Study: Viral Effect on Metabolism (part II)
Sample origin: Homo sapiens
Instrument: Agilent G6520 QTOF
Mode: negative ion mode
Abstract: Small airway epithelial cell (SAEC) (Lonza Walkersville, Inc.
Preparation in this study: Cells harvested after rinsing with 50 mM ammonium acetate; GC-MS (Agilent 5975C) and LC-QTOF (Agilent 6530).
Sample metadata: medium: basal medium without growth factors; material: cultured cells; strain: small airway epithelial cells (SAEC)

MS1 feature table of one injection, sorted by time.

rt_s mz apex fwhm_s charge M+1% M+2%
901 206.074 2.0e3 11 - - -
901 488.281 1.7e3 34 - - -
901 503.281 1.6e3 21 - - -
901 529.280 1.3e3 42 - - -
902 330.982 2.1e3 96 - - -
902 339.032 1.6e3 47 - - -
902 334.145 1.4e3 36 - - -
903 388.970 2.8e3 29 - - -
903 470.254 1.6e3 30 - - -
903 624.406 1.3e3 58 - - -
903 516.286 1.2e3 9 - - -
904 475.301 1.8e3 36 - - -
904 255.025 1.8e3 37 - - -
904 364.118 1.2e3 8 - - -
904 343.212 1.2e3 8 - - -
904 474.267 1.1e3 14 - - -
905 489.277 3.3e3 43 - - -
905 438.964 2.3e3 41 - - -
905 515.291 1.8e3 44 - - -
905 583.344 1.4e3 17 - - -
905 513.288 1.3e3 19 - - -
905 388.134 1.2e3 43 - - -
905 229.082 1.1e3 9 - - -
906 379.092 2.3e3 31 - - -
906 253.071 1.6e3 12 - - -
906 472.255 1.4e3 26 - - -
907 517.279 1.5e3 30 - - -
907 444.246 1.2e3 15 - - -
907 637.349 1.1e3 24 - - -
908 325.019 2.0e3 47 - - -
908 261.126 1.4e3 42 - - -
908 122.033 1.2e3 23 - - -
909 220.887 3.6e3 59 - - -
909 174.059 2.2e3 36 - - -
909 280.984 1.9e3 38 - - -
909 236.862 1.2e3 63 - - -
910 461.288 2.7e3 87 - - -
910 196.994 2.3e3 42 - - -
910 61.989 2.2e3 35 - - -
910 188.938 1.9e3 29 - - -
